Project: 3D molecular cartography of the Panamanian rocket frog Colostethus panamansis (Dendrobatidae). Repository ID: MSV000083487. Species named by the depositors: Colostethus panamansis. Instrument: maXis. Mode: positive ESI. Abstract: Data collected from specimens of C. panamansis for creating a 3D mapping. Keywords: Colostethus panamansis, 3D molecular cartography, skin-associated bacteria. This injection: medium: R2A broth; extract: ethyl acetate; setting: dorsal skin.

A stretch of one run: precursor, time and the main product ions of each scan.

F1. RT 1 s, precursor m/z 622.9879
# Ion m/z, RA
289.9431, 6
291.9383, 5
331.9549, 12
351.9592, 8
353.9564, 5
393.9706, 22
413.9766, 16
415.9736, 14
455.9865, 17
457.9807, 5
475.9916, 18
477.9882, 38
478.9865, 5
540.0068, 100
541.0073, 14
558.0176, 31
559.0228, 5

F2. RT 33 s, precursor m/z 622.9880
# Ion m/z, RA
289.9401, 9
331.9521, 11
351.9599, 9
353.9539, 6
393.9691, 25
413.9756, 16
415.9723, 14
455.9868, 22
457.9838, 6
475.9923, 23
477.9884, 45
478.9871, 6
540.0053, 100
541.0097, 12
558.0151, 31

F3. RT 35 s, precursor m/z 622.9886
# Ion m/z, RA
269.9357, 5
287.9464, 6
289.9426, 6
291.9380, 5
331.9520, 13
351.9590, 6
353.9537, 5
393.9688, 20
413.9771, 15
415.9717, 12
455.9877, 18
457.9842, 5
475.9929, 21
477.9890, 45
478.9851, 6
540.0051, 100
541.0092, 13
558.0165, 34

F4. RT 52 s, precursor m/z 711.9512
# Ion m/z, RA
122.9221, 7
158.9641, 14
226.9522, 45
242.9259, 28
244.9300, 10
288.9169, 23
302.2160, 8
304.8579, 8
304.8971, 22
316.0877, 7
362.9231, 13
430.9029, 8
439.8305, 7
474.8137, 6
634.8701, 7
644.0104, 100
645.0104, 15
646.0374, 6

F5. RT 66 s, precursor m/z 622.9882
# Ion m/z, RA
289.9420, 8
291.9360, 5
331.9520, 13
351.9598, 8
353.9543, 6
373.9624, 6
393.9704, 29
395.9655, 6
413.9761, 14
415.9730, 13
455.9872, 20
457.9832, 8
475.9938, 23
477.9888, 43
478.9878, 6
540.0062, 100
541.0074, 14
558.0165, 32

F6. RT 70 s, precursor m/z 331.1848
# Ion m/z, RA
118.0851, 100
127.0820, 6
155.0819, 35
156.0921, 5
157.0812, 5
174.9735, 3
197.1043, 13
206.8694, 3
214.0994, 6
214.1286, 54
215.1325, 17
250.9395, 3
250.9696, 4
260.8787, 3
276.9818, 4
303.1793, 4
312.1894, 3
314.9062, 3

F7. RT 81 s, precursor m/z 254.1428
# Ion m/z, RA
98.0605, 7
110.0718, 6
112.0763, 3
122.0938, 4
125.0701, 14
127.0827, 3
167.1184, 26
168.1199, 3
169.1309, 11
194.1257, 10
195.1126, 100
196.1158, 11
197.1283, 23

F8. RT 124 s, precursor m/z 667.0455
# Ion m/z, RA
289.1050, 3
393.9655, 3
455.9865, 3
477.9895, 3
540.0026, 16
541.0016, 2
549.9937, 2
558.0231, 4
622.0275, 100
622.9745, 2
623.0259, 11
624.0594, 4

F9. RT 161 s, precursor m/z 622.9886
# Ion m/z, RA
269.9378, 7
289.9429, 6
331.9531, 11
351.9597, 9
373.9624, 5
393.9716, 22
395.9648, 4
413.9763, 14
415.9708, 14
455.9863, 21
457.9861, 6
475.9930, 21
477.9889, 37
478.9890, 5
540.0048, 100
541.0090, 11
558.0156, 34
559.0201, 5

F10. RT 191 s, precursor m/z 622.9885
# Ion m/z, RA
289.9435, 5
329.9576, 6
331.9543, 11
333.9492, 4
351.9591, 9
353.9559, 5
393.9718, 21
395.9674, 6
413.9762, 13
415.9707, 10
455.9873, 19
457.9825, 6
475.9928, 21
477.9889, 38
478.9870, 5
540.0063, 100
541.0082, 14
558.0176, 32

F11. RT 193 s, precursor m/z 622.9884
# Ion m/z, RA
289.9431, 6
290.9281, 5
291.9383, 5
331.9547, 12
351.9581, 10
373.9628, 5
393.9694, 24
413.9759, 17
415.9694, 16
455.9858, 22
457.9837, 8
475.9926, 19
477.9883, 40
478.9858, 6
540.0062, 100
541.0096, 11
558.0162, 40

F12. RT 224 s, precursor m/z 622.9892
# Ion m/z, RA
287.9460, 5
289.9405, 7
331.9523, 8
351.9596, 8
391.9721, 5
393.9691, 23
395.9647, 4
413.9768, 14
415.9709, 14
455.9860, 17
457.9832, 6
475.9931, 23
477.9887, 42
478.9879, 5
540.0049, 100
541.0081, 13
558.0170, 31
559.0181, 6

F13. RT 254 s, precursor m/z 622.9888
# Ion m/z, RA
289.9452, 4
291.9362, 4
329.9568, 5
331.9527, 11
349.9613, 5
351.9606, 7
353.9546, 5
393.9702, 19
413.9761, 13
415.9728, 13
455.9861, 17
457.9817, 6
475.9942, 22
477.9895, 42
478.9954, 5
540.0057, 100
541.0056, 11
558.0154, 31

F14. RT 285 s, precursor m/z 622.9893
# Ion m/z, RA
269.9360, 5
289.9432, 7
290.9265, 4
291.9413, 5
331.9521, 10
351.9595, 12
393.9688, 23
395.9658, 5
413.9774, 14
415.9715, 14
455.9860, 20
457.9870, 6
475.9942, 24
477.9888, 40
478.9905, 5
540.0054, 100
541.0110, 11
558.0161, 35

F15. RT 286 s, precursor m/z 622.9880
# Ion m/z, RA
125.9916, 5
287.9471, 5
289.9418, 7
331.9533, 15
351.9576, 7
353.9519, 6
393.9709, 26
413.9760, 15
415.9724, 16
455.9856, 21
457.9824, 7
475.9930, 25
477.9886, 43
478.9891, 4
540.0051, 100
541.0084, 15
558.0164, 40
559.0181, 5

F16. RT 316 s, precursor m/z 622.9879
# Ion m/z, RA
269.9372, 5
289.9436, 7
290.9254, 6
331.9518, 11
351.9591, 10
353.9575, 5
393.9709, 20
395.9637, 5
413.9767, 14
415.9721, 12
455.9870, 21
475.9934, 22
477.9887, 36
478.9908, 4
540.0051, 100
541.0079, 11
558.0156, 33

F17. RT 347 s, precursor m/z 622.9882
# Ion m/z, RA
289.9437, 6
290.9234, 5
331.9529, 13
351.9606, 10
353.9544, 4
393.9698, 22
413.9766, 16
415.9722, 16
416.9566, 4
455.9890, 17
457.9822, 7
475.9924, 24
477.9886, 45
478.9886, 5
540.0055, 100
541.0089, 11
558.0163, 36
559.0208, 5

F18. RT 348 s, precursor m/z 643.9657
# Ion m/z, RA
302.9913, 54
426.8561, 44
466.8864, 37
499.0357, 39
502.7523, 56
505.7457, 39
506.8931, 46
543.2278, 35
602.0131, 100

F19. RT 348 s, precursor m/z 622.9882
# Ion m/z, RA
125.9922, 4
269.9377, 6
287.9462, 5
289.9408, 7
331.9529, 11
351.9599, 7
373.9629, 5
393.9704, 22
413.9759, 13
415.9735, 13
455.9847, 17
457.9830, 8
475.9932, 23
477.9883, 43
478.9922, 5
540.0056, 100
541.0106, 11
558.0152, 34

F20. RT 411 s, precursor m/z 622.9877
# Ion m/z, RA
269.9384, 7
289.9436, 8
331.9522, 11
351.9583, 7
353.9565, 5
393.9701, 23
395.9673, 5
413.9753, 12
415.9698, 14
455.9891, 17
457.9828, 8
475.9927, 27
477.9886, 46
540.0051, 100
541.0101, 9
558.0168, 35

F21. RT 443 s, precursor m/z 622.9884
# Ion m/z, RA
287.9487, 5
289.9411, 9
290.9263, 5
291.9376, 5
331.9522, 15
351.9600, 10
353.9556, 5
393.9695, 24
413.9758, 16
415.9715, 16
455.9867, 21
457.9842, 7
475.9934, 25
477.9875, 44
478.9834, 5
540.0059, 100
541.0099, 12
558.0159, 33

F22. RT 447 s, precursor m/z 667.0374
# Ion m/z, RA
291.9479, 3
369.0095, 2
393.9713, 3
455.9891, 2
475.2526, 3
477.9857, 5
540.0116, 11
558.0117, 2
622.0288, 100
623.0296, 12
624.0384, 4

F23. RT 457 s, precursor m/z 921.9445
# Ion m/z, RA
251.1251, 92
341.9360, 87
433.9634, 78
565.9859, 74
621.6516, 100
644.0084, 73
742.4462, 80
743.3890, 78
756.1462, 78

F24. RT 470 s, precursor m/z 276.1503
# Ion m/z, RA
120.0785, 9
151.0740, 10
175.0871, 30
186.1248, 9
204.9441, 10
206.9181, 9
222.9558, 26
224.9322, 15
226.9121, 11
231.1477, 16
240.9635, 74
241.9641, 14
242.9429, 52
244.9226, 19
258.9742, 100
259.9785, 30
260.9546, 58
262.9357, 37

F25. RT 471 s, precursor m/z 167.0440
# Ion m/z, RA
117.0017, 8
122.9967, 7
133.0121, 58
134.0020, 9
138.9890, 7
148.9357, 8
149.0438, 17
150.0435, 23
150.9718, 7
151.0229, 100
152.0190, 8
152.9466, 7
153.0247, 16
154.9818, 9

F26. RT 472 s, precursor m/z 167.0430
# Ion m/z, RA
114.9506, 7
115.0080, 7
115.0694, 6
120.0836, 7
131.9755, 5
132.0333, 5
133.0108, 32
133.9926, 5
134.0110, 16
135.0111, 13
136.0190, 5
138.9861, 7
151.0217, 100
152.0278, 13
154.0792, 5
156.9953, 5

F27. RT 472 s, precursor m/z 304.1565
# Ion m/z, RA
98.0607, 9
103.0538, 3
114.0920, 3
120.0792, 6
125.0783, 3
131.0685, 4
172.1103, 9
172.2164, 3
173.1027, 5
175.0858, 12
200.1067, 12
217.1330, 49
218.1403, 9
245.1271, 100
245.1692, 4
246.1302, 24
259.1496, 3
287.1515, 4

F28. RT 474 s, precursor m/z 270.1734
# Ion m/z, RA
97.0721, 7
98.0334, 6
98.0603, 10
138.1282, 11
141.0999, 6
169.0867, 10
182.1622, 5
183.1485, 62
211.1431, 100
212.1453, 13
226.1425, 14
237.1389, 5
238.9696, 22
240.9427, 6
256.9829, 12
258.9636, 6
260.9562, 6
266.9905, 6

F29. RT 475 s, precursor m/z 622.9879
# Ion m/z, RA
269.9379, 4
287.9476, 6
289.9416, 9
291.9341, 4
331.9533, 11
351.9600, 9
373.9607, 5
393.9694, 24
413.9761, 15
415.9712, 14
455.9875, 20
457.9846, 6
475.9925, 22
477.9889, 35
478.9869, 5
540.0054, 100
541.0089, 12
558.0188, 30

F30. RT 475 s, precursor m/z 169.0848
# Ion m/z, RA
96.0801, 19
98.0648, 21
98.0929, 13
124.0736, 15
133.0146, 57
141.1004, 15
150.0455, 19
151.0227, 100
151.9752, 15
152.0263, 50
152.9990, 15
156.9930, 16
158.9950, 12
167.0618, 17

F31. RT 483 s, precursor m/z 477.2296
# Ion m/z, RA
147.0788, 5
189.0866, 6
191.1028, 5
266.1774, 13
276.1656, 7
294.1685, 17
295.1732, 6
309.0927, 6
339.1617, 6
339.2294, 6
367.1242, 5
386.2017, 11
414.1905, 15
432.2058, 100
433.2086, 22
434.2068, 10
459.2531, 7
475.2434, 8

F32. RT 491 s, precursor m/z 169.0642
# Ion m/z, RA
110.0604, 12
114.8708, 11
115.0544, 100
121.9678, 11
125.1521, 9
133.0143, 21
134.9953, 8
141.0564, 28
142.0718, 16
143.0632, 12
151.0271, 17
152.0290, 17
153.1981, 8
167.0409, 8
167.0606, 8

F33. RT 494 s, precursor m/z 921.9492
# Ion m/z, RA
283.1104, 33
283.9003, 57
299.1168, 100
299.1409, 85
312.1409, 39
340.1653, 34
413.8030, 37
572.8865, 42
637.4224, 60
660.2540, 47
662.6617, 39
677.9855, 47
724.4177, 41
764.3425, 45
768.2666, 33
782.9990, 33
806.7645, 38
831.3746, 68

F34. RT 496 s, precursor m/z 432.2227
# Ion m/z, RA
125.0713, 22
137.0708, 100
182.1304, 64
221.1665, 38
232.0377, 13
233.1295, 11
236.9486, 10
243.0535, 10
249.1547, 30
250.1640, 24
258.9872, 17
261.1225, 34
263.0871, 13
263.1201, 10
294.2133, 21
335.1002, 11
387.1916, 26
388.1844, 21

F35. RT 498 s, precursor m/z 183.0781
# Ion m/z, RA
98.9615, 16
115.0535, 100
116.9795, 13
128.0472, 12
130.9766, 11
141.0580, 11
142.0650, 20
148.9679, 15
152.9548, 18
156.0819, 10
167.0555, 27
168.0673, 72
169.0321, 14
169.0728, 31
170.9643, 12
178.0740, 10
179.0195, 33
181.0953, 17

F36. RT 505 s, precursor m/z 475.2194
# Ion m/z, RA
139.0818, 8
160.0725, 11
164.0702, 7
169.1302, 11
178.0568, 7
194.0570, 10
226.0876, 7
231.1070, 9
249.1198, 100
250.1358, 8
259.0352, 7
267.1245, 8
301.1108, 10
311.0933, 9
346.0574, 9
352.0157, 9
403.0903, 11
455.9991, 8

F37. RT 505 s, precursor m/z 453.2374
# Ion m/z, RA
123.1053, 7
153.1389, 10
181.0930, 9
181.1327, 35
194.1172, 8
205.0252, 7
209.1299, 20
212.0482, 7
227.1384, 100
228.1429, 24
229.0479, 24
230.0352, 6
257.1257, 7
280.0850, 8
291.1176, 6
293.1617, 7
372.6667, 7
375.9467, 8

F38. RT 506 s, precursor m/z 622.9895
# Ion m/z, RA
269.9356, 5
287.9462, 5
289.9422, 7
331.9541, 11
351.9592, 9
353.9542, 5
373.9620, 6
393.9707, 21
413.9757, 13
415.9733, 15
455.9884, 17
457.9817, 7
475.9929, 22
477.9887, 38
478.9917, 5
540.0057, 100
541.0093, 10
558.0173, 32

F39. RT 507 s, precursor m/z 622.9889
# Ion m/z, RA
289.9433, 9
290.9253, 4
291.9384, 5
331.9510, 11
351.9620, 6
393.9691, 22
395.9651, 5
413.9747, 12
415.9699, 13
455.9874, 19
457.9828, 5
475.9930, 21
477.9892, 38
478.9868, 6
540.0058, 100
541.0085, 11
558.0166, 31
559.0202, 4

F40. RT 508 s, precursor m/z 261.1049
# Ion m/z, RA
103.0534, 10
114.0537, 7
120.0798, 100
121.0839, 12
152.0571, 8
153.0626, 8
160.1124, 26
161.1128, 7
168.0817, 4
170.0676, 48
170.0954, 27
171.0743, 4
187.1215, 42
188.1275, 4
215.1185, 20
216.1206, 4
233.1295, 5
243.1090, 5

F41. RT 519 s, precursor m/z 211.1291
# Ion m/z, RA
110.0597, 4
112.0250, 7
113.0713, 4
114.0909, 22
115.0910, 4
125.0716, 5
126.0778, 6
137.0701, 8
138.1278, 31
139.1278, 7
153.0676, 9
154.0733, 100
155.0793, 15
155.1550, 4
166.1228, 11
183.1499, 21
184.1552, 4
194.1139, 16

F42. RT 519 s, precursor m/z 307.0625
# Ion m/z, RA
96.0689, 21
120.0449, 58
122.0725, 13
123.0804, 54
124.0870, 68
125.0891, 11
136.0647, 11
148.0515, 12
184.0055, 100
185.0120, 17
186.0329, 52
204.0427, 78
205.0433, 13
213.1126, 13
241.1071, 78
242.1073, 11
259.1185, 10
263.1230, 11

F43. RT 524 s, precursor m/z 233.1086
# Ion m/z, RA
98.0632, 5
101.0719, 5
103.0580, 6
110.0603, 8
127.0870, 35
128.0564, 5
128.0714, 6
138.0928, 7
141.1060, 6
155.1167, 20
156.1221, 6
168.9284, 7
183.1124, 100
183.9049, 5
184.1170, 23
199.0575, 7
203.9377, 7
204.9739, 6

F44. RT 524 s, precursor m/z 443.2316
# Ion m/z, RA
127.0848, 6
133.0831, 5
134.0435, 4
183.1121, 52
183.1480, 4
184.1130, 11
186.0541, 7
211.1437, 100
212.1445, 14
231.1150, 12
233.1251, 49
234.1269, 7
236.0854, 4
249.0394, 4
251.1356, 16
283.0956, 4
306.1373, 4
379.2594, 4

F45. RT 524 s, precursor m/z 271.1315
# Ion m/z, RA
114.0862, 6
127.0910, 6
168.9244, 6
177.0950, 12
183.1530, 12
195.0950, 6
196.1352, 9
207.0476, 6
211.1429, 100
211.1964, 7
212.1496, 12
221.9781, 7
229.0389, 7
243.0000, 5
254.2874, 6
257.1246, 5
258.9751, 7
267.1041, 9

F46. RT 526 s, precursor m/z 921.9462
# Ion m/z, RA
233.1243, 48
366.8102, 49
374.1833, 51
484.8311, 56
492.9587, 52
500.0553, 49
551.0956, 54
561.3700, 49
640.8054, 57
644.0096, 100
647.0011, 54
671.5092, 49
698.0618, 64
703.2587, 48
713.9344, 56
789.9862, 53
835.7637, 48
918.3438, 47

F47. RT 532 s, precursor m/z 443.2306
# Ion m/z, RA
97.0297, 3
166.1217, 3
210.0656, 3
211.1430, 8
211.1883, 3
228.1272, 3
233.0926, 4
233.1244, 100
234.1300, 16
246.0962, 3
251.1371, 40
252.1387, 8
253.0440, 3
272.9212, 4
299.1096, 3
314.1018, 3
421.1755, 3
423.1371, 3

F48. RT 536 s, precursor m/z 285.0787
# Ion m/z, RA
103.0550, 70
105.0694, 4
107.0499, 29
109.0491, 5
123.0791, 5
131.0469, 16
137.0465, 100
138.0484, 8
158.0309, 4
161.0710, 5
207.1470, 4
210.1487, 7
225.1581, 6
227.1726, 7
229.0253, 5
239.0939, 7
240.9622, 5
252.9244, 14

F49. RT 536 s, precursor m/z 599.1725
# Ion m/z, RA
133.0843, 5
229.1525, 5
244.1303, 5
245.1369, 6
285.1002, 7
301.0730, 61
302.0734, 6
307.0924, 5
319.9554, 7
321.1299, 100
322.1302, 6
323.0523, 19
323.1828, 7
365.9697, 5
371.0714, 14
389.0356, 6
399.0016, 5
462.9776, 6

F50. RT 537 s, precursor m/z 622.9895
# Ion m/z, RA
269.9374, 5
287.9471, 6
289.9434, 7
291.9364, 5
331.9524, 16
333.9462, 5
351.9601, 12
373.9670, 6
393.9705, 26
413.9743, 18
415.9715, 16
455.9878, 20
475.9929, 27
477.9872, 43
478.9844, 5
540.0065, 100
541.0080, 15
558.0162, 32

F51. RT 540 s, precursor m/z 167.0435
# Ion m/z, RA
98.0975, 6
115.9529, 6
125.9128, 4
130.0646, 18
132.0004, 6
133.0142, 45
133.9597, 5
134.0105, 8
135.0099, 9
139.1221, 5
144.0435, 4
149.0503, 4
151.0238, 100
152.0240, 14
153.0127, 5

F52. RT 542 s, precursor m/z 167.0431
# Ion m/z, RA
103.0254, 4
104.9576, 3
115.0025, 18
124.0990, 6
133.0116, 37
134.0099, 5
134.9001, 4
134.9946, 4
135.0092, 7
138.9905, 3
140.9982, 5
149.0429, 14
151.0240, 100
152.0239, 15
153.0030, 3
156.9961, 6

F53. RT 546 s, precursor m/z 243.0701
# Ion m/z, RA
95.0882, 3
103.0554, 6
130.0652, 7
145.0743, 16
157.0698, 7
170.0716, 24
172.0497, 4
172.0868, 100
173.0889, 12
190.0960, 5
197.1283, 3
198.0646, 65
199.0692, 13
200.0796, 12
201.0757, 4
216.0766, 67
217.0785, 15
218.0892, 5

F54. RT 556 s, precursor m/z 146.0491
# Ion m/z, RA
116.0459, 7
117.0568, 100
118.0643, 92
119.0696, 38

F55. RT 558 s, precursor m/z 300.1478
# Ion m/z, RA
94.9665, 6
103.0586, 6
130.0647, 100
131.0660, 19
132.0831, 22
133.1003, 8
159.0875, 18
170.0603, 8
183.0145, 6
202.9551, 5
220.0756, 9
238.0858, 11
256.0287, 6
262.1038, 7
265.0588, 7
267.9976, 7
272.1122, 7
274.1423, 6

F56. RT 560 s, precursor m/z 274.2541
# Ion m/z, RA
102.0859, 6
106.0850, 29
112.0741, 5
116.9669, 7
119.0502, 6
130.0652, 9
141.0738, 6
150.0957, 6
174.0985, 6
213.0931, 8
230.0944, 8
230.1448, 6
230.2457, 21
233.1202, 6
256.2632, 100
257.2678, 11
261.0595, 6
272.0015, 6

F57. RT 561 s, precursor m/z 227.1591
# Ion m/z, RA
113.0341, 11
114.0908, 70
121.0238, 7
126.0920, 17
135.0933, 31
139.0950, 7
145.0653, 13
154.1587, 100
155.1600, 35
181.1808, 6
182.1541, 58
183.1636, 7
187.0242, 6
193.0125, 9
199.0119, 8
199.1832, 8
202.8661, 7
213.1049, 7

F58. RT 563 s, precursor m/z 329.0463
# Ion m/z, RA
151.0080, 7
160.9906, 5
169.0152, 12
175.0050, 11
187.0269, 16
188.0314, 7
193.0161, 10
197.0118, 7
198.0168, 6
205.0373, 11
211.0276, 30
211.9967, 7
213.0595, 8
215.0235, 13
229.0370, 100
230.0415, 5
247.0478, 17
311.0553, 6

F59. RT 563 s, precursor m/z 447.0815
# Ion m/z, RA
151.0046, 3
175.0069, 4
187.0273, 5
193.0149, 8
197.0105, 3
202.0135, 3
205.0397, 4
211.0274, 27
213.0588, 3
229.0377, 100
230.0422, 8
231.0415, 3
247.0491, 17
311.0587, 13
312.0628, 3
329.0702, 66
330.0732, 10
347.0816, 3

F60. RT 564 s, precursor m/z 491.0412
# Ion m/z, RA
161.0593, 5
181.0231, 100
193.1659, 6
219.8776, 6
247.0494, 9
247.1422, 6
251.0151, 7
329.0711, 10
345.1930, 5
351.0515, 12
359.0005, 7
426.3400, 7
444.3514, 40
445.3518, 19
446.3732, 8
488.0498, 5
489.0593, 13
489.4043, 23

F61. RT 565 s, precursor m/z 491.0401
# Ion m/z, RA
147.0487, 6
181.0241, 25
194.0054, 8
236.0784, 7
250.1653, 6
293.0055, 6
296.0778, 9
314.1417, 6
329.0681, 6
353.1200, 7
366.0847, 6
369.2929, 6
392.0926, 6
426.3346, 10
444.3485, 100
445.3556, 47
446.3366, 7
489.4096, 52

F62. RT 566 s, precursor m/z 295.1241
# Ion m/z, RA
103.0529, 5
113.0348, 14
119.0750, 4
120.0805, 100
121.0835, 8
130.0647, 13
131.0755, 5
139.0732, 2
147.1149, 2
148.0802, 2
175.0864, 3
204.0913, 3
205.1008, 2
215.0337, 2
222.1285, 16
223.1313, 5
236.2640, 2
251.1304, 2

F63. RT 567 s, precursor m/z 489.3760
# Ion m/z, RA
117.0600, 7
130.0650, 7
157.0990, 7
172.1976, 7
278.0636, 11
328.9652, 7
331.0995, 7
349.2415, 7
362.1091, 8
363.0313, 8
370.1320, 7
388.2874, 11
426.3318, 13
444.3487, 100
445.3544, 28
446.3491, 7
447.3503, 7
487.3965, 8

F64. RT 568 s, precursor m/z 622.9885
# Ion m/z, RA
269.9380, 4
287.9453, 5
289.9424, 6
290.9269, 4
331.9533, 12
351.9586, 6
353.9535, 7
373.9618, 5
393.9715, 18
413.9772, 16
415.9716, 13
455.9850, 17
457.9827, 6
475.9939, 21
477.9890, 42
540.0057, 100
541.0098, 12
558.0168, 35

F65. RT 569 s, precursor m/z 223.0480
# Ion m/z, RA
119.0847, 92
131.0923, 66
133.0190, 65
147.0912, 61
155.9526, 65
170.9575, 58
190.9975, 100
192.9881, 61
197.9759, 59
207.0088, 60
207.0377, 78
209.0039, 92
209.0440, 73
210.0188, 86

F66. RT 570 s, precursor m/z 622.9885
# Ion m/z, RA
289.9424, 6
311.9486, 5
331.9545, 12
351.9592, 11
373.9638, 5
393.9705, 23
413.9782, 17
415.9722, 13
455.9863, 22
457.9845, 7
475.9923, 23
477.9882, 41
540.0060, 100
541.0129, 11
558.0146, 33
559.0208, 6

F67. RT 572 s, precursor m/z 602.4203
# Ion m/z, RA
110.0698, 21
136.9875, 24
139.0842, 19
234.1289, 19
250.0114, 21
251.1475, 100
252.1540, 51
287.0157, 25
310.9771, 25
336.0307, 20
377.1300, 19
422.2494, 19
441.2207, 24
447.0758, 31
461.3981, 19
559.3967, 21
575.4880, 26
600.2582, 19

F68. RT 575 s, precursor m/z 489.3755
# Ion m/z, RA
109.1028, 5
118.9722, 5
142.0809, 5
144.0401, 8
150.9906, 5
180.0121, 5
209.1183, 5
211.0504, 5
211.1052, 5
290.1243, 5
315.0139, 4
330.0398, 4
367.3361, 5
389.1329, 5
426.3442, 5
444.3461, 100
445.3516, 26
446.3482, 5

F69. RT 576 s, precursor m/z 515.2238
# Ion m/z, RA
160.0955, 26
192.9189, 36
203.0209, 27
206.0124, 25
209.9839, 26
211.0353, 100
211.1243, 25
218.0580, 24
221.1128, 27
232.9751, 27
268.0661, 27
273.1043, 26
278.0457, 25
287.3199, 24
377.2043, 25
412.0501, 26
457.1236, 27
463.2994, 25

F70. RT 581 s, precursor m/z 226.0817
# Ion m/z, RA
117.0552, 4
130.0640, 6
142.0540, 8
143.0594, 30
154.0622, 6
156.0743, 7
157.0731, 7
167.0589, 3
181.0756, 92
182.0775, 16
183.0718, 5
184.0716, 4
185.0675, 4
198.1013, 53
199.1127, 3
207.0753, 4
208.0868, 100
209.0864, 10

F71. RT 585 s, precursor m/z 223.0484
# Ion m/z, RA
109.0256, 19
118.0448, 18
121.0775, 30
121.1000, 22
123.0413, 30
133.0746, 22
161.1308, 17
168.1144, 17
178.1289, 17
178.9997, 20
181.0919, 37
191.0005, 65
195.0340, 19
206.1283, 24
207.0315, 56
209.0115, 100
210.0194, 19
214.9994, 21

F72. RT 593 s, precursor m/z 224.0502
# Ion m/z, RA
105.0322, 18
111.0821, 24
118.8591, 14
120.0786, 17
123.0835, 21
151.0228, 21
190.9965, 100
199.9529, 17
207.0305, 43
208.0350, 25
209.0107, 62
210.9990, 29

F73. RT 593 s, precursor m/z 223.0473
# Ion m/z, RA
120.0781, 21
121.0277, 21
123.0797, 19
148.9498, 21
160.0930, 21
161.1184, 24
163.0217, 20
170.1097, 25
177.1295, 29
189.0216, 20
190.9984, 100
207.0324, 89
208.0282, 24
209.0109, 50
209.0371, 29
210.0128, 42
210.1376, 20
211.9848, 24

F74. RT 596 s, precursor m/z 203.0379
# Ion m/z, RA
96.9389, 4
97.0094, 8
109.0128, 8
125.0066, 7
126.0170, 9
130.9523, 4
153.0802, 4
154.0742, 4
155.9781, 3
171.0264, 7
172.0396, 3
172.9972, 3
184.0328, 6
185.0419, 93
186.0476, 100
187.0486, 12
190.1093, 4
